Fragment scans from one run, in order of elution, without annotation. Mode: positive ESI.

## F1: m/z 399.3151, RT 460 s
(399.3103,100%); (397.2318,11%); (332.2066,4%); (331.2218,5%); (313.1515,4%); (311.2922,5%); (309.1682,4%); (242.1348,3%); (220.0634,4%); (209.1959,3%); (208.0934,4%); (187.1509,4%); (181.0208,3%); (163.1488,4%); (149.0944,4%); (147.9848,3%); (147.1180,4%); (121.0621,3%)

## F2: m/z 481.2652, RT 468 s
(481.2644,100%); (344.1821,5%); (312.7086,6%); (307.0331,5%); (294.1307,5%); (236.1315,17%); (208.1333,10%); (208.0591,5%); (194.9565,6%); (191.1067,11%); (172.0972,6%); (165.0511,8%); (149.1012,6%); (146.9999,6%); (117.0713,7%); (105.0715,6%); (87.0466,6%); (80.9320,5%)

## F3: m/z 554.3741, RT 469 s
(554.3764,100%); (505.3370,5%); (448.2947,4%); (447.2951,4%); (440.2238,4%); (390.2503,4%); (389.2530,4%); (371.2539,5%); (331.2119,4%); (308.1488,6%); (290.1655,3%); (290.1407,8%); (280.1572,4%); (262.1431,4%); (240.0909,5%); (216.1401,4%); (172.0947,4%); (117.0907,6%)

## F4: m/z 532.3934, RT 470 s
(532.3931,100%); (530.8341,18%); (530.4058,17%); (507.1067,17%); (445.0435,17%); (309.2202,29%); (255.9204,18%); (254.1064,16%); (250.1529,18%); (229.1314,17%); (221.1590,19%); (199.9649,17%); (172.0970,56%); (157.1261,32%); (117.0922,19%); (99.0809,31%); (87.0470,19%); (64.9613,20%)

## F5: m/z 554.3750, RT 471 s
(554.3748,100%); (513.1767,2%); (506.3392,2%); (471.3538,2%); (447.2948,3%); (371.2362,3%); (334.2281,2%); (331.2169,2%); (313.2009,2%); (308.1541,3%); (290.1495,2%); (262.1429,2%); (255.2354,2%); (244.1405,2%); (234.1513,2%); (184.8877,3%); (176.1439,2%); (175.1507,2%)

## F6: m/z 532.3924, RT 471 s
(532.3882,100%); (489.2757,54%); (469.2328,46%); (406.2289,50%); (254.1060,79%); (254.0666,48%); (190.1229,52%); (165.1006,47%); (157.1235,77%); (118.1016,44%); (117.0956,49%); (115.0770,73%); (108.0902,46%); (99.0788,87%); (91.0721,51%); (87.0429,47%); (84.0827,47%); (75.9814,46%)

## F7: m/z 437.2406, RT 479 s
(437.2379,100%); (434.2937,7%); (419.1260,8%); (415.4673,8%); (394.8114,7%); (389.3168,8%); (389.1050,7%); (371.2080,8%); (345.3224,7%); (309.3361,8%); (297.1006,7%); (241.0473,8%); (217.1655,9%); (200.9836,9%); (184.8885,14%); (184.2174,8%); (172.0991,14%); (142.0841,15%)

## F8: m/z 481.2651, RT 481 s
(481.2632,100%); (479.4283,7%); (479.2546,9%); (440.2632,8%); (434.1948,9%); (344.1602,7%); (343.2241,6%); (329.7840,7%); (315.0085,7%); (253.9494,7%); (213.1101,6%); (207.0455,9%); (184.9062,8%); (172.0962,9%); (158.0880,13%); (156.1371,7%); (114.0881,10%); (109.0637,6%)

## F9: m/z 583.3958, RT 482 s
(583.3965,100%); (581.6223,3%); (545.9397,3%); (526.3101,5%); (525.3848,4%); (502.5560,4%); (473.1859,3%); (429.2774,4%); (409.2799,3%); (352.1943,3%); (254.1058,3%); (208.9952,4%); (193.0906,4%); (184.8991,6%); (172.0987,7%); (164.9186,4%); (91.0002,4%); (89.0593,3%)

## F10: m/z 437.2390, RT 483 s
(437.2370,100%); (380.2285,7%); (352.2951,6%); (296.0263,6%); (217.0282,6%); (214.0544,6%); (213.1152,6%); (194.1140,7%); (184.9108,6%); (184.8923,6%); (172.9715,6%); (168.0992,7%); (163.0019,6%); (120.0845,7%); (115.0627,6%); (95.0879,7%); (90.9793,6%); (87.0430,7%)

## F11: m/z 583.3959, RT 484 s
(583.3959,100%); (576.1124,3%); (567.2881,4%); (563.3608,2%); (505.5056,2%); (493.2810,2%); (464.2044,3%); (448.2931,2%); (447.2896,5%); (390.2569,3%); (367.2192,2%); (334.1550,2%); (301.1578,2%); (262.1559,2%); (161.1368,2%); (117.0923,4%); (115.0754,2%); (61.9388,2%)

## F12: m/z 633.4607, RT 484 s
(633.4607,100%); (630.3751,14%); (474.8129,14%); (461.8134,11%); (427.3093,12%); (380.9031,13%); (376.2195,12%); (334.2319,12%); (330.0043,12%); (329.2500,12%); (314.7899,12%); (283.2727,21%); (229.1586,14%); (226.9645,12%); (184.8924,17%); (168.1017,12%); (121.0995,14%); (90.9761,17%)

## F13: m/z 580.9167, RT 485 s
(579.3460,16%); (507.2054,13%); (505.3397,24%); (469.2102,16%); (448.2995,23%); (389.2523,23%); (331.2118,26%); (313.2001,28%); (306.2258,18%); (301.1422,22%); (255.1579,15%); (211.0989,100%); (172.0997,13%); (133.0870,23%); (117.0935,23%); (115.0711,16%); (99.0813,14%); (89.0674,13%)

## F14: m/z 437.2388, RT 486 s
(437.2365,100%); (435.3607,8%); (389.0349,7%); (378.3314,7%); (334.8645,10%); (326.2523,7%); (323.2647,8%); (316.8847,7%); (254.0952,7%); (226.1115,8%); (217.1599,9%); (209.8177,7%); (193.1485,8%); (184.8855,7%); (158.0853,7%); (145.0687,7%); (141.9966,7%); (87.0486,10%)

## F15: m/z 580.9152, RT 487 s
(579.3516,47%); (575.6532,43%); (563.3781,47%); (506.3311,41%); (505.3307,45%); (447.2960,100%); (389.2519,93%); (371.2574,86%); (301.1488,41%); (269.1403,40%); (268.1140,63%); (262.1752,44%); (233.1754,50%); (211.0970,73%); (164.0870,46%); (157.1244,57%); (156.1119,45%); (108.0880,41%)

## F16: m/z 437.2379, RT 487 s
(437.2395,100%); (435.2176,7%); (389.2850,6%); (354.2982,7%); (322.0821,7%); (255.0620,8%); (254.9224,6%); (253.8793,8%); (237.1129,6%); (228.0220,8%); (226.8499,7%); (213.1126,8%); (204.0328,8%); (202.1094,6%); (185.8965,7%); (163.0497,7%); (147.0669,7%); (135.1176,7%)

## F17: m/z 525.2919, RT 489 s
(525.2917,100%); (523.4307,6%); (422.1793,6%); (409.0457,6%); (380.7239,7%); (341.0322,6%); (320.8647,6%); (291.3619,7%); (284.2667,6%); (283.2621,6%); (252.9111,6%); (252.8776,11%); (175.0925,6%); (172.0364,6%); (133.0899,7%); (131.0816,6%); (97.0477,7%); (93.0805,6%)

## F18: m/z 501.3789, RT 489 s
(501.3790,100%); (437.2290,6%); (433.2129,3%); (363.2768,3%); (252.8731,4%); (249.1506,3%); (233.2263,4%); (223.0992,3%); (223.0665,3%); (216.9223,3%); (198.1500,3%); (197.8787,5%); (192.9934,3%); (189.0838,4%); (185.0871,3%); (184.8878,4%); (165.0535,3%); (95.0857,3%)

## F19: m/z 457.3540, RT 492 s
(457.3535,100%); (455.2802,7%); (430.5046,5%); (420.3531,6%); (327.9102,6%); (306.8876,5%); (255.1202,6%); (249.2520,6%); (247.0975,6%); (203.1430,6%); (193.0826,5%); (175.9623,6%); (173.0240,5%); (158.0833,8%); (153.0750,5%); (110.0731,5%); (87.0468,6%); (82.9457,6%)

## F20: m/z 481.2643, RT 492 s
(481.2665,100%); (479.4414,6%); (461.1950,5%); (440.2433,6%); (436.2152,6%); (347.0581,5%); (344.2272,5%); (266.1592,6%); (254.1068,6%); (250.1526,6%); (242.8475,5%); (221.0442,5%); (191.0275,5%); (189.1173,6%); (172.1010,5%); (155.0712,5%); (129.1095,6%); (127.1071,6%)

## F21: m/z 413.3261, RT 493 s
(413.3267,100%); (410.4731,5%); (334.9558,6%); (327.0785,8%); (307.8248,8%); (255.2153,6%); (254.9296,6%); (233.1481,6%); (227.0928,6%); (213.1249,5%); (201.1588,6%); (199.1508,8%); (186.1438,6%); (176.0307,5%); (138.0545,5%); (121.0668,6%); (119.0863,13%); (90.9756,6%)

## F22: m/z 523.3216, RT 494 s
(523.3216,100%); (489.3952,24%); (296.2591,29%); (291.8347,23%); (283.2656,45%); (268.1150,28%); (254.1304,24%); (234.2360,24%); (213.0640,24%); (203.0437,30%); (184.8930,44%); (158.9316,25%); (148.9419,23%); (140.1058,25%); (133.1016,25%); (114.9774,25%); (89.0613,24%); (86.0611,28%)

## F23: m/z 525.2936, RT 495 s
(525.2938,100%); (523.3308,6%); (405.2002,5%); (376.6785,5%); (337.2149,5%); (304.1631,5%); (285.7069,5%); (283.2611,11%); (270.1332,6%); (252.8852,5%); (251.1003,6%); (184.8896,9%); (172.0976,8%); (158.0781,5%); (138.1362,6%); (123.0432,5%); (109.1032,5%); (100.0751,6%)

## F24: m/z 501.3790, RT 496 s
(501.3781,100%); (499.3880,6%); (355.1662,4%); (301.1414,7%); (283.2658,14%); (239.0550,7%); (223.0592,7%); (221.0675,5%); (221.0452,6%); (199.0665,4%); (186.1111,5%); (184.8898,6%); (179.0374,7%); (167.0712,6%); (151.0724,5%); (149.0577,12%); (147.0483,4%); (87.0448,5%)

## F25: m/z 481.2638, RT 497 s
(481.2640,100%); (479.2927,10%); (345.2594,6%); (343.2223,9%); (331.9927,6%); (317.1389,7%); (311.8091,5%); (296.0392,6%); (295.1438,8%); (255.0907,5%); (254.8844,6%); (231.1001,6%); (188.1420,6%); (179.0815,5%); (172.0957,7%); (153.0744,5%); (152.0285,7%); (104.9919,6%)

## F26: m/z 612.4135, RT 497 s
(612.4165,100%); (609.3591,3%); (563.3765,4%); (503.3170,4%); (447.2933,3%); (413.2537,3%); (387.2405,3%); (384.2539,3%); (358.2365,4%); (343.2395,3%); (334.2166,4%); (331.2133,3%); (301.1365,3%); (259.0107,3%); (197.1244,3%); (184.8899,4%); (182.0848,4%); (175.1346,4%)

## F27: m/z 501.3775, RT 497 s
(501.3771,100%); (284.8266,15%); (283.2652,23%); (242.8466,12%); (223.0595,28%); (219.0589,13%); (218.1595,11%); (195.0687,21%); (183.0670,11%); (169.0511,12%); (161.0608,13%); (149.0603,21%); (147.0817,11%); (123.0804,11%); (107.0900,12%); (107.0489,11%); (103.0577,12%); (87.0446,13%)

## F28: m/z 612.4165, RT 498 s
(612.4157,100%); (610.2645,3%); (586.4204,3%); (559.4913,3%); (505.3347,4%); (389.2517,3%); (333.2426,4%); (331.2133,6%); (326.2089,3%); (319.2774,3%); (284.8174,3%); (282.8310,3%); (274.8416,3%); (247.1093,3%); (245.0886,3%); (209.1012,3%); (184.8866,5%); (135.0000,3%)

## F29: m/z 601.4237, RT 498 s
(563.3804,53%); (527.3024,48%); (506.3373,36%); (505.3366,37%); (447.2936,56%); (429.2861,24%); (389.2536,75%); (371.2413,37%); (331.2075,44%); (323.1851,89%); (313.2011,31%); (267.1246,100%); (255.1576,23%); (233.1786,25%); (163.1140,68%); (157.1242,26%); (149.0598,46%); (117.0914,50%)

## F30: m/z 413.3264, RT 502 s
(413.3269,100%); (410.4757,7%); (371.3509,5%); (343.6780,6%); (312.2562,5%); (256.3123,5%); (225.0848,5%); (194.0838,5%); (190.0690,6%); (181.0936,5%); (172.0643,9%); (165.0235,6%); (159.9935,5%); (153.0603,5%); (145.0642,6%); (102.0571,13%); (89.0595,5%); (79.0565,5%)

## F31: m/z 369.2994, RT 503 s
(369.2997,100%); (333.1825,7%); (327.2313,10%); (305.2527,7%); (285.1830,8%); (253.2722,7%); (251.1982,10%); (185.9295,7%); (185.8807,7%); (172.1140,7%); (147.1279,8%); (145.1016,7%); (141.0885,7%); (137.1404,8%); (133.1129,12%); (97.0459,9%); (96.0907,10%); (93.0731,6%)

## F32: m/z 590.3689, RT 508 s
(590.3716,100%); (531.3497,18%); (530.3516,22%); (528.3450,13%); (525.2908,10%); (418.2217,19%); (311.3048,9%); (307.1347,10%); (280.1560,11%); (263.1516,11%); (262.1464,13%); (249.1075,10%); (234.1540,27%); (207.1386,14%); (198.0807,10%); (184.8903,9%); (161.0653,11%); (99.0836,10%)

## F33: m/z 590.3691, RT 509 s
(590.3730,100%); (588.3594,23%); (531.3507,15%); (530.3455,40%); (418.2207,10%); (336.2150,14%); (280.1528,21%); (275.1280,9%); (268.0889,9%); (267.0939,8%); (262.1474,23%); (260.1288,8%); (244.1285,12%); (235.1364,11%); (234.1504,19%); (207.1391,13%); (191.1455,10%); (188.1412,9%)

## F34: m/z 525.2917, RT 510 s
(525.2919,100%); (522.5990,19%); (479.2593,10%); (358.7532,10%); (328.0144,9%); (275.2509,10%); (220.0846,11%); (210.1867,10%); (202.0762,10%); (198.0779,9%); (189.0571,12%); (184.9822,11%); (182.0926,10%); (177.1217,10%); (175.0773,11%); (172.0981,13%); (159.1673,10%); (111.0471,11%)

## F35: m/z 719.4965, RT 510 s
(719.4973,100%); (717.4648,11%); (716.4738,14%); (714.6917,11%); (595.3513,12%); (572.7924,11%); (491.3135,11%); (460.9813,10%); (454.3050,12%); (376.0580,10%); (288.1450,11%); (282.8416,13%); (266.1461,11%); (254.0982,10%); (222.1152,10%); (187.1215,11%); (172.0954,10%); (85.0278,13%)

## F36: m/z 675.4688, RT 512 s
(675.4704,100%); (673.4371,11%); (669.2465,8%); (616.3984,13%); (607.2784,9%); (533.0901,8%); (505.3404,11%); (504.3318,10%); (366.1856,9%); (325.1295,8%); (316.1457,9%); (306.1716,9%); (304.1580,9%); (260.1608,11%); (246.9066,9%); (162.0162,8%); (121.0995,8%); (111.0449,10%)

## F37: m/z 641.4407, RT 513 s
(641.4391,100%); (639.3738,2%); (600.0897,3%); (590.4240,2%); (564.3840,3%); (563.3932,3%); (561.3513,3%); (560.3392,3%); (506.2171,2%); (505.4839,2%); (504.3184,3%); (448.3023,2%); (447.2983,8%); (407.3000,2%); (389.2525,3%); (331.2097,3%); (283.2597,3%); (157.1239,4%)

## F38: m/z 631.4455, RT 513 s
(631.4427,100%); (621.4238,7%); (619.4052,6%); (563.3903,13%); (505.3388,22%); (505.0326,5%); (503.3243,7%); (487.3175,5%); (448.2946,7%); (447.3449,5%); (447.2995,22%); (445.2764,5%); (389.2509,12%); (313.2031,6%); (273.1724,5%); (233.1777,5%); (157.1239,7%); (117.0912,7%)

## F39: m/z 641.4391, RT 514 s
(641.4397,100%); (621.4198,1%); (564.3718,2%); (563.4027,2%); (563.3707,2%); (506.3337,1%); (505.3369,2%); (493.9311,1%); (447.2938,3%); (430.2820,1%); (389.2531,3%); (371.2368,1%); (363.1759,1%); (255.1680,1%); (233.1824,2%); (208.1744,2%); (118.0980,1%); (117.0940,3%)

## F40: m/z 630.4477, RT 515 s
(621.4296,40%); (564.3860,26%); (563.3853,47%); (506.3422,30%); (505.3358,52%); (448.2984,17%); (447.2979,80%); (445.2892,19%); (390.2534,29%); (389.2536,100%); (371.2421,18%); (331.2115,43%); (233.1752,24%); (184.8921,24%); (175.1320,15%); (157.1239,22%); (117.0934,36%); (99.0805,26%)

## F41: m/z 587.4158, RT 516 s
(587.4174,100%); (585.3900,20%); (567.2916,10%); (530.3453,17%); (470.3247,14%); (442.9833,11%); (422.2598,23%); (421.2613,52%); (418.2300,11%); (416.2082,11%); (370.2864,9%); (335.2120,10%); (280.1548,17%); (262.1454,11%); (260.1302,12%); (205.9403,9%); (182.0872,12%); (172.1019,9%)

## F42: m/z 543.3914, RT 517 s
(543.3915,100%); (541.3399,4%); (541.2812,4%); (540.5333,3%); (451.4665,3%); (436.3728,3%); (323.1850,3%); (319.2285,3%); (284.2810,3%); (277.1803,3%); (239.0583,3%); (205.0484,3%); (197.2094,3%); (197.1307,3%); (194.0975,3%); (193.0892,3%); (187.1541,3%); (184.8967,4%)

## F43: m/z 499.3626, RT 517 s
(499.3641,100%); (497.2744,7%); (441.2148,3%); (412.2495,2%); (339.3138,2%); (335.2206,21%); (330.8250,2%); (300.2000,3%); (289.1954,2%); (255.1264,3%); (252.1209,3%); (236.1313,4%); (211.1504,4%); (184.8930,4%); (156.0355,2%); (107.0472,5%); (102.0676,3%); (98.0670,2%)

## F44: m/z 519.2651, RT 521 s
(519.2645,100%); (517.3641,13%); (517.2225,4%); (516.3327,5%); (456.3157,4%); (419.2407,5%); (405.2381,4%); (364.1756,5%); (363.1740,6%); (344.1856,4%); (307.1105,8%); (305.1876,2%); (266.1439,3%); (251.0505,4%); (248.1375,2%); (195.0654,2%); (172.1025,2%); (84.0446,2%)

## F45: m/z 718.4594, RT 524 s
(718.4583,100%); (716.4501,6%); (715.4583,12%); (660.4414,5%); (659.4410,8%); (658.4399,24%); (606.3329,9%); (598.4188,13%); (587.4042,5%); (546.3118,16%); (520.2644,6%); (519.2758,9%); (486.2825,6%); (334.1665,7%); (316.1559,7%); (243.1429,5%); (184.8938,5%); (162.9140,6%)

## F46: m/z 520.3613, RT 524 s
(518.4455,34%); (518.3755,81%); (517.3620,74%); (517.2293,32%); (464.3526,29%); (457.3117,31%); (419.2713,43%); (419.2385,55%); (363.1768,66%); (307.1132,100%); (283.2715,37%); (262.1173,28%); (251.0477,46%); (247.1319,35%); (220.1029,38%); (165.1259,31%); (138.0949,29%); (90.9798,31%)

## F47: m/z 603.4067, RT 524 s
(603.4069,100%); (544.3817,9%); (543.3831,36%); (522.4012,14%); (519.2861,10%); (492.2814,9%); (491.2787,24%); (437.2399,10%); (430.2217,10%); (409.2797,11%); (361.2252,10%); (334.1247,15%); (333.1505,17%); (325.2143,17%); (307.2059,9%); (301.1974,11%); (251.1411,15%); (250.1493,10%)

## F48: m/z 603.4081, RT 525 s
(603.4062,100%); (544.3916,12%); (543.3831,20%); (542.3525,9%); (492.2744,9%); (491.2821,34%); (432.2436,9%); (431.2582,13%); (409.2791,13%); (334.1662,9%); (333.1484,15%); (326.2274,9%); (325.2195,20%); (301.1920,9%); (275.1487,10%); (267.1125,9%); (251.1621,9%); (250.1473,10%)

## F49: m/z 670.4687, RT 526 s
(670.4687,100%); (668.2837,5%); (667.4371,5%); (621.4149,6%); (607.4313,4%); (498.3008,4%); (421.2616,7%); (390.2612,4%); (388.2490,5%); (361.2214,7%); (344.2065,5%); (343.2069,7%); (332.1879,8%); (322.1707,5%); (316.2018,7%); (304.1626,6%); (188.1197,5%); (147.1144,4%)

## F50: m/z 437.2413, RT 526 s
(437.2426,100%); (435.3351,5%); (435.1028,5%); (434.3360,5%); (368.8301,7%); (301.2264,5%); (263.2378,6%); (252.8845,5%); (242.2968,7%); (240.0850,5%); (207.1077,6%); (202.1345,5%); (200.8619,5%); (199.0657,5%); (191.1472,6%); (184.8906,11%); (179.1449,5%); (160.0426,5%)

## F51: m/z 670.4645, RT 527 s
(670.4665,100%); (668.4391,3%); (621.4186,4%); (563.3799,3%); (551.7195,3%); (447.3024,3%); (435.2810,3%); (421.2580,3%); (417.2794,3%); (390.2580,4%); (361.2169,3%); (343.2065,4%); (332.1869,4%); (331.2168,2%); (323.1143,2%); (271.1857,3%); (147.0425,2%); (109.1064,3%)

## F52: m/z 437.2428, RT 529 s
(437.2423,100%); (434.2656,5%); (418.3986,6%); (404.7802,5%); (398.1487,5%); (382.1573,6%); (349.2345,6%); (324.3375,5%); (285.2227,6%); (238.0626,5%); (209.1208,5%); (185.1407,5%); (184.8962,13%); (160.0452,5%); (119.0922,5%); (101.0598,5%); (95.0908,6%); (91.0541,5%)

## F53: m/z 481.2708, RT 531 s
(481.2697,100%); (479.3326,13%); (461.4433,9%); (414.4023,6%); (370.9894,6%); (339.1624,8%); (337.9883,6%); (335.8683,7%); (335.2589,6%); (282.1687,6%); (254.1005,6%); (200.1297,6%); (194.0795,6%); (184.8936,11%); (172.1042,7%); (162.9106,6%); (159.0855,7%); (151.1197,6%)

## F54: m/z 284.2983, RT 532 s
(284.2994,100%); (243.1864,16%); (240.2935,14%); (220.8738,15%); (199.1434,14%); (193.8825,14%); (193.8271,16%); (187.1605,15%); (182.1053,15%); (159.8736,14%); (133.0449,15%); (123.1189,13%); (123.0858,16%); (114.0527,14%); (103.0958,22%); (102.0922,24%); (93.0717,37%); (62.9113,14%)

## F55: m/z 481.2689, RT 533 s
(481.2680,100%); (479.4460,5%); (439.7740,5%); (359.1353,5%); (341.2112,5%); (301.1458,5%); (264.8518,5%); (254.1475,5%); (240.0810,8%); (211.0821,5%); (183.1035,6%); (172.1039,7%); (165.0957,6%); (163.1120,5%); (158.0840,5%); (125.1187,6%); (119.0505,7%); (88.0497,5%)

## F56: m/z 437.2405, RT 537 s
(437.2411,100%); (435.3135,7%); (435.2099,6%); (389.3157,6%); (374.2618,6%); (371.1993,5%); (351.2084,5%); (297.1388,7%); (267.0800,6%); (225.1693,5%); (219.1813,5%); (213.1318,5%); (192.0738,5%); (159.0953,5%); (151.0778,8%); (150.0290,6%); (125.1053,5%); (113.9657,5%)

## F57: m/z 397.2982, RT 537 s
(397.2964,100%); (381.3323,11%); (352.0956,11%); (291.2354,11%); (280.1848,11%); (273.1030,13%); (232.9642,11%); (193.0282,11%); (187.8110,10%); (184.2161,11%); (174.9986,15%); (172.1056,12%); (172.0535,11%); (159.1154,11%); (138.0319,11%); (137.0783,11%); (121.1002,23%); (115.9652,15%)

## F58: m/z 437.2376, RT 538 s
(437.2381,100%); (435.5214,5%); (435.2202,6%); (419.3830,7%); (399.6692,6%); (304.1457,7%); (254.8785,6%); (250.2411,6%); (220.0785,6%); (215.1901,7%); (215.0239,5%); (203.1455,6%); (201.1333,6%); (190.8898,6%); (184.8908,9%); (172.1176,6%); (155.1452,8%); (120.1237,7%)

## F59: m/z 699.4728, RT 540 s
(699.4745,100%); (697.4100,3%); (670.8001,3%); (643.4252,3%); (640.4515,4%); (621.4178,3%); (389.3299,3%); (331.2193,3%); (329.1753,4%); (321.2531,3%); (301.1520,3%); (285.2847,3%); (284.8115,3%); (275.0242,3%); (237.1115,3%); (219.1047,3%); (210.1214,3%); (100.0882,3%)

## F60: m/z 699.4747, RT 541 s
(699.4763,100%); (688.0161,2%); (680.4976,2%); (663.6247,2%); (643.4240,2%); (505.4358,2%); (480.9617,2%); (450.0480,2%); (448.2971,2%); (447.2952,2%); (408.2633,2%); (371.2356,3%); (331.2023,2%); (313.1983,3%); (291.2241,2%); (172.0997,3%); (117.0903,5%); (62.0603,2%)

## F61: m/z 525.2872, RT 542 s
(525.2861,100%); (458.2364,10%); (450.0902,11%); (387.2378,10%); (359.2090,10%); (325.8904,10%); (312.8256,9%); (312.1158,11%); (298.9479,9%); (190.9002,11%); (185.9549,12%); (185.0791,18%); (184.8883,9%); (184.1647,10%); (162.9093,9%); (139.0663,10%); (124.0916,15%); (73.0977,9%)

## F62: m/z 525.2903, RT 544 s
(525.2892,100%); (523.6041,9%); (523.2637,12%); (522.5961,17%); (442.8000,8%); (441.4207,11%); (317.2543,8%); (252.2688,8%); (243.2143,8%); (214.1111,8%); (203.1583,8%); (192.8959,7%); (185.0700,8%); (184.8881,11%); (173.0984,17%); (146.9099,8%); (105.0709,8%); (81.0711,11%)

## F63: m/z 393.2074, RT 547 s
(393.2103,100%); (332.3228,11%); (331.8337,9%); (283.1356,10%); (219.2627,11%); (192.1805,9%); (177.1961,10%); (172.0947,22%); (170.9934,9%); (161.0315,12%); (158.0812,8%); (150.0288,11%); (149.0201,15%); (147.1140,9%); (121.1003,10%); (119.0853,11%); (107.0828,10%); (90.9763,11%)

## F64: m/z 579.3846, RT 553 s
(579.3849,100%); (577.3678,36%); (533.3797,12%); (527.4830,10%); (468.2790,13%); (467.2628,11%); (465.2477,15%); (454.6866,12%); (451.2597,9%); (415.1163,9%); (377.2583,9%); (353.1222,9%); (291.1398,9%); (284.8070,13%); (243.1365,9%); (193.0807,9%); (184.8912,15%); (135.1331,9%)

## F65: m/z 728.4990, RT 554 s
(728.4948,100%); (720.2661,3%); (685.4344,3%); (680.4818,4%); (679.4777,4%); (561.2574,3%); (486.8091,3%); (447.2906,5%); (386.7617,4%); (293.1057,6%); (247.0943,5%); (197.0761,3%); (193.1389,3%); (184.8901,4%); (158.0870,4%); (117.0900,4%); (104.9934,3%); (99.0826,4%)

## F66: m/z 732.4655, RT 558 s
(732.4669,100%); (730.4949,8%); (730.4557,21%); (730.0013,16%); (729.4983,73%); (728.9977,58%); (728.4929,17%); (676.4293,9%); (673.4445,11%); (672.4385,17%); (671.4637,9%); (649.4820,8%); (612.4417,14%); (328.1586,8%); (324.1872,11%); (306.1703,33%); (260.1648,15%); (250.1143,9%)

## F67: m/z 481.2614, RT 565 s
(481.2605,100%); (479.3352,10%); (367.1989,8%); (254.1049,6%); (206.1182,5%); (184.8928,6%); (172.0974,6%); (163.1503,6%); (152.9185,5%); (152.0571,5%); (151.0146,5%); (137.0625,5%); (131.0913,5%); (123.1238,6%); (107.0853,5%); (107.0606,5%); (105.0728,5%); (101.0610,5%)

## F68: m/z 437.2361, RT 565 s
(437.2366,100%); (434.3309,6%); (417.2743,7%); (394.4027,6%); (388.3511,6%); (243.1214,6%); (243.0253,6%); (196.1759,6%); (195.1776,6%); (186.1150,6%); (184.8943,9%); (172.1009,6%); (161.1273,6%); (129.9750,6%); (112.0687,6%); (111.0839,6%); (95.0485,6%); (49.0434,6%)

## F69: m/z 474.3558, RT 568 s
(474.3536,100%); (472.3372,11%); (471.3687,9%); (431.3329,11%); (420.3945,10%); (419.2256,9%); (363.2398,9%); (362.2316,20%); (308.1159,13%); (307.1096,10%); (288.2271,10%); (251.0477,22%); (234.1095,10%); (218.9344,9%); (216.1228,9%); (197.0789,10%); (90.9919,11%); (87.0461,9%)

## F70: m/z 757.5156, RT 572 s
(757.5165,100%); (755.4440,6%); (754.7516,6%); (698.4524,5%); (679.4623,11%); (649.4691,6%); (634.4633,5%); (619.3382,5%); (563.3695,5%); (536.2658,5%); (506.3384,8%); (505.3372,6%); (447.2919,5%); (389.2456,5%); (228.8196,5%); (172.1030,5%); (157.1256,6%); (117.0881,8%)

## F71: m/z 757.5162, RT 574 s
(757.5178,100%); (755.4657,12%); (755.2068,6%); (738.5132,6%); (669.9104,6%); (651.2628,7%); (621.4417,7%); (545.3738,6%); (447.2912,9%); (393.2624,6%); (375.0110,6%); (368.2209,6%); (284.8126,10%); (254.1003,7%); (194.0765,11%); (175.1311,6%); (172.0963,9%); (106.9846,6%)

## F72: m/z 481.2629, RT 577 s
(481.2633,100%); (479.3626,13%); (479.3238,6%); (479.2487,11%); (479.2134,5%); (447.3663,5%); (403.4062,5%); (331.2704,7%); (311.2599,5%); (240.0899,5%); (231.1350,6%); (225.0975,6%); (217.1289,6%); (152.0399,5%); (141.1346,7%); (135.1215,6%); (125.0591,5%); (121.1073,9%)

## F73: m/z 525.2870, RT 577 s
(525.2880,100%); (523.2699,11%); (522.6000,11%); (521.5007,9%); (460.8192,9%); (425.3973,8%); (344.7773,8%); (291.2245,10%); (193.1995,11%); (193.1221,8%); (190.9015,31%); (184.8868,8%); (183.0633,13%); (179.1417,9%); (147.0785,16%); (109.0920,9%); (107.0853,10%); (95.0844,9%)

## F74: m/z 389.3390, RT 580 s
(389.3379,22%); (387.2332,12%); (347.2585,9%); (240.0838,8%); (215.1096,8%); (206.1553,9%); (204.1452,8%); (199.1687,10%); (190.9020,13%); (177.1201,11%); (173.0773,8%); (167.0582,11%); (167.0389,9%); (157.1310,9%); (150.0229,16%); (149.0229,100%); (147.1170,17%); (135.0776,9%)

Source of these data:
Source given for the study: environmental samples
Mass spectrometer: maXis
Preparation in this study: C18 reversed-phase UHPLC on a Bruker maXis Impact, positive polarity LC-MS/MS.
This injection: material: bacterial isolate; setting: cave
Study: Cave Bacteria Metabolic Profiling
Accession: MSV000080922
